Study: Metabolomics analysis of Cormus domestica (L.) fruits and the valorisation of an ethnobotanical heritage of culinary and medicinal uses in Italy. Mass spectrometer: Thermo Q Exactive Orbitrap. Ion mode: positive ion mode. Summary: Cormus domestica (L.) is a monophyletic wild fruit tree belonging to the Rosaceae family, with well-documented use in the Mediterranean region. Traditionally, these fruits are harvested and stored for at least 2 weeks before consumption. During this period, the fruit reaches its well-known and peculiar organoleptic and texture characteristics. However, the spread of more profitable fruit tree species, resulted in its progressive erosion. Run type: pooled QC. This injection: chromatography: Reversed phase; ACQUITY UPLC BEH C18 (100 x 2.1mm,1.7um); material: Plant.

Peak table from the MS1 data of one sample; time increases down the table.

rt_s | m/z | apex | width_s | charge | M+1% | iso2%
544 | 348.3254 | 4.8e6 | 3 | 1 | 23 | -
544 | 91.0523 | 2.9e6 | 3 | - | - | -
545 | 140.9521 | 6.5e6 | 1 | - | - | -
545 | 76.0736 | 3.8e6 | 3 | - | - | -
545 | 343.2084 | 1.1e6 | 3 | - | - | -
545 | 76.3244 | 1.1e6 | 3 | - | - | -
545 | 212.2368 | 3.8e6 | 3 | 1 | 14 | -
545 | 301.7364 | 1.2e6 | 3 | - | - | -
545 | 306.8957 | 1.1e6 | 3 | - | - | -
545 | 721.5838 | 1.1e6 | 2 | 1 | 40 | -
545 | 134.0962 | 1.5e6 | 3 | - | - | -
546 | 605.3349 | 1.5e6 | 3 | - | - | -
546 | 579.3268 | 1.5e6 | 3 | 1 | 39 | -
546 | 292.2239 | 1.3e6 | 5 | - | - | -
546 | 471.3462 | 9.8e6 | 3 | 1 | 33 | 6
546 | 453.3357 | 2.9e6 | 3 | 1 | 29 | -
546 | 506.3833 | 1.2e6 | 3 | - | - | -
546 | 425.3411 | 1.0e6 | 3 | - | - | -
546 | 272.2582 | 2.7e6 | 3 | 1 | 16 | -
546 | 325.1979 | 2.7e6 | 3 | 1 | 21 | -
546 | 267.1562 | 1.4e6 | 3 | - | - | -
546 | 335.2189 | 2.8e6 | 4 | 1 | 22 | -
546 | 294.2396 | 1.3e6 | 2 | - | - | -
547 | 118.9788 | 4.6e6 | 98 | - | - | -
547 | 149.9526 | 3.0e6 | 98 | - | - | -
547 | 141.9583 | 1.7e6 | 11 | - | - | -
547 | 349.0595 | 1.3e6 | 2 | 1 | 21 | -
548 | 267.1927 | 1.2e6 | 5 | - | - | -
549 | 129.0520 | 4.1e6 | 26 | - | - | -
549 | 302.2838 | 2.7e6 | 3 | 1 | 25 | -
549 | 257.1508 | 2.3e6 | 3 | 1 | 17 | -
550 | 338.2598 | 2.9e6 | 3 | 1 | 23 | 36
550 | 331.1876 | 1.6e6 | 3 | 1 | 20 | -
550 | 365.1355 | 2.1e6 | 3 | 1 | 22 | -
550 | 271.1665 | 1.5e6 | 3 | - | - | -
550 | 299.1615 | 9.3e6 | 2 | 1 | 18 | -
550 | 161.0958 | 2.0e6 | 3 | - | - | -
550 | 203.1064 | 1.1e6 | 2 | - | - | -
551 | 277.1796 | 7.1e6 | 3 | 1 | 18 | -
551 | 489.3568 | 2.0e6 | 2 | 1 | 33 | -
551 | 471.3464 | 1.1e6 | 2 | 1 | 29 | -
551 | 290.2839 | 2.5e6 | 3 | 1 | 20 | -
552 | 140.0680 | 1.6e6 | 20 | - | - | -
552 | 348.3257 | 7.5e6 | 3 | 1 | 26 | -
552 | 437.1930 | 2.4e6 | 3 | 1 | 28 | -
553 | 361.1981 | 1.5e6 | 2 | 1 | 21 | -
553 | 267.1564 | 2.4e6 | 3 | 1 | 15 | -
553 | 118.0860 | 1.2e6 | 32 | - | - | -
553 | 293.2085 | 2.7e6 | 4 | 1 | 18 | -
553 | 287.1979 | 1.3e6 | 3 | - | - | -
553 | 244.2632 | 1.0e6 | 3 | - | - | -
553 | 353.2300 | 1.0e6 | 5 | - | - | -
554 | 338.2604 | 1.0e6 | 3 | - | - | -
554 | 301.1772 | 1.3e6 | 3 | - | - | -
554 | 365.2771 | 6.5e6 | 3 | 1 | 21 | -
554 | 249.1847 | 4.4e6 | 3 | 1 | 16 | -
554 | 271.1665 | 2.1e6 | 3 | 1 | 16 | -
554 | 343.2952 | 7.1e6 | 3 | 1 | 20 | -
555 | 294.2402 | 1.0e6 | 4 | - | - | -
555 | 281.1721 | 1.6e6 | 4 | - | - | -
555 | 141.9583 | 1.5e6 | 3 | - | - | -
556 | 511.3389 | 9.7e6 | 3 | 1 | 33 | 6
556 | 309.2034 | 3.1e6 | 3 | 1 | 20 | -
556 | 453.3357 | 2.3e6 | 3 | 1 | 32 | -
556 | 295.2266 | 6.1e6 | 3 | 1 | 18 | -
556 | 330.2636 | 5.7e6 | 3 | 1 | 20 | -
557 | 333.2032 | 1.7e6 | 3 | 1 | 21 | -
557 | 357.2009 | 1.6e6 | 4 | 1 | 20 | -
557 | 129.0544 | 1.5e6 | 48 | - | - | -
557 | 219.1740 | 1.5e6 | 3 | 1 | 18 | -
557 | 277.2157 | 1.4e6 | 3 | - | - | -
557 | 309.2420 | 1.1e6 | 3 | - | - | -
557 | 195.1378 | 1.8e6 | 4 | 1 | 14 | -
557 | 393.2607 | 1.1e6 | 4 | 1 | 23 | -
557 | 306.2789 | 6.7e6 | 3 | 1 | 21 | -
557 | 227.1638 | 4.3e6 | 3 | 1 | 15 | -
558 | 191.0853 | 4.4e6 | 3 | 1 | 18 | -
558 | 277.1197 | 1.7e6 | 3 | 1 | 20 | -
558 | 437.1930 | 1.1e6 | 3 | 1 | 30 | -
558 | 221.1508 | 2.2e6 | 2 | - | - | -
559 | 256.2631 | 2.8e6 | 16 | 1 | 17 | -
559 | 225.1820 | 1.1e6 | 2 | - | - | -
560 | 349.2345 | 1.7e6 | 6 | 1 | 19 | -
560 | 338.2663 | 1.4e6 | 3 | - | - | -
560 | 265.1771 | 1.3e6 | 4 | - | - | -
560 | 381.2608 | 1.8e6 | 4 | 1 | 25 | -
560 | 141.9583 | 1.5e6 | 10 | - | - | -
560 | 289.2135 | 1.2e6 | 3 | - | - | -
561 | 163.0751 | 4.0e6 | 4 | 1 | 11 | -
561 | 195.1016 | 3.7e6 | 2 | 1 | 12 | -
561 | 273.1458 | 3.5e6 | 3 | 1 | 17 | -
561 | 379.2450 | 2.6e6 | 4 | 1 | 23 | -
561 | 343.1536 | 1.3e6 | 4 | 1 | 26 | -
561 | 200.2006 | 1.7e6 | 3 | - | - | -
561 | 185.0570 | 1.1e6 | 3 | - | - | -
562 | 509.3233 | 7.9e6 | 3 | 1 | 33 | 7
562 | 256.2995 | 1.4e6 | 3 | 1 | 19 | -
562 | 487.3413 | 1.3e6 | 3 | 1 | 33 | -
562 | 255.1926 | 1.6e6 | 4 | 1 | 13 | -
562 | 201.0882 | 3.4e6 | 2 | 1 | 12 | -
